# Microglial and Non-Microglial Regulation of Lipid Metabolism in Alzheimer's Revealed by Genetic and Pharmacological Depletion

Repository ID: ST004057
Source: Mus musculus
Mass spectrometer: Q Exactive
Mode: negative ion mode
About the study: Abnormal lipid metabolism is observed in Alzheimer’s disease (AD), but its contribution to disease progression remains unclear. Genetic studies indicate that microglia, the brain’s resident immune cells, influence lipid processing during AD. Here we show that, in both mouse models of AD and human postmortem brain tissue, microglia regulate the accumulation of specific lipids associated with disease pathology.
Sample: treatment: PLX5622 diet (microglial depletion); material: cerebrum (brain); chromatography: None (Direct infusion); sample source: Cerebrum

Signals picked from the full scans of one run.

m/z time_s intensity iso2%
733.460 217 2.2e4 -
560.958 217 1.8e4 -
768.954 218 2.6e4 -
575.946 219 2.8e4 -
866.588 219 3.8e4 -
799.536 219 3.6e4 -
743.540 219 3.4e4 -
825.452 219 3.2e4 -
693.747 219 3.1e4 -
867.504 219 3.0e4 -
733.413 219 3.0e4 -
894.939 219 3.0e4 -
877.588 219 2.6e4 -
557.334 219 2.6e4 -
660.386 219 2.5e4 -
859.471 219 2.5e4 -
560.452 219 2.4e4 -
654.288 219 2.4e4 -
888.847 219 2.1e4 -
700.414 219 2.1e4 -
723.454 219 2.1e4 -
787.852 220 3.6e4 -
835.569 220 3.5e4 -
968.845 220 3.5e4 -
790.500 220 3.4e4 -
689.393 220 3.3e4 -
961.935 220 3.2e4 -
584.354 220 3.2e4 -
594.961 220 3.0e4 -
633.331 220 2.9e4 -
567.272 220 2.8e4 -
902.600 220 2.7e4 -
624.951 220 2.7e4 -
587.502 220 2.7e4 -
564.278 220 3.6e4 -
802.956 220 3.6e4 -
795.476 220 3.5e4 -
973.548 220 3.2e4 -
602.426 220 3.0e4 -
840.529 220 2.8e4 -
807.476 220 2.6e4 -
585.486 220 2.6e4 -
643.289 220 2.5e4 -
871.947 220 2.4e4 -
770.528 220 2.4e4 -
790.936 221 2.3e4 -
858.925 222 2.8e4 -
571.289 222 2.3e4 -
841.566 223 3.6e4 -
880.607 224 3.7e4 -
721.962 224 3.3e4 -
599.319 224 3.3e4 -
758.386 224 3.1e4 -
593.285 224 2.9e4 -
614.463 224 2.4e4 -
875.926 224 2.3e4 -
856.506 225 3.8e4 -
613.300 225 3.6e4 -
944.540 225 3.6e4 -
754.440 225 3.5e4 -
810.557 225 3.5e4 -
565.518 225 3.5e4 -
787.394 225 3.4e4 -
885.592 225 3.3e4 -
793.499 225 3.2e4 -
913.527 225 3.1e4 -
856.568 225 3.0e4 -
864.612 225 2.9e4 -
604.313 225 2.9e4 -
714.469 225 2.8e4 -
993.925 225 2.8e4 -
920.940 225 2.8e4 -
775.503 225 2.8e4 -
795.571 225 2.6e4 -
559.471 225 2.4e4 -
717.525 225 2.4e4 -
998.829 225 2.2e4 -
696.478 225 2.1e4 -
621.420 225 3.7e4 -
912.564 225 3.6e4 -
861.942 225 3.2e4 -
699.476 225 3.0e4 -
831.593 225 2.6e4 -
564.341 225 2.5e4 -
587.501 225 2.5e4 -
889.578 226 3.7e4 -
768.543 226 3.4e4 -
795.977 226 3.4e4 -
743.540 226 3.4e4 -
764.007 226 2.9e4 -
683.304 226 2.4e4 -
724.430 226 3.1e4 -
680.361 227 2.4e4 -
783.498 228 2.9e4 -
696.466 228 2.5e4 -
958.919 228 2.2e4 -
961.935 228 2.1e4 -
844.560 229 1.5e4 -
567.272 229 2.5e4 -
597.472 229 2.0e4 -
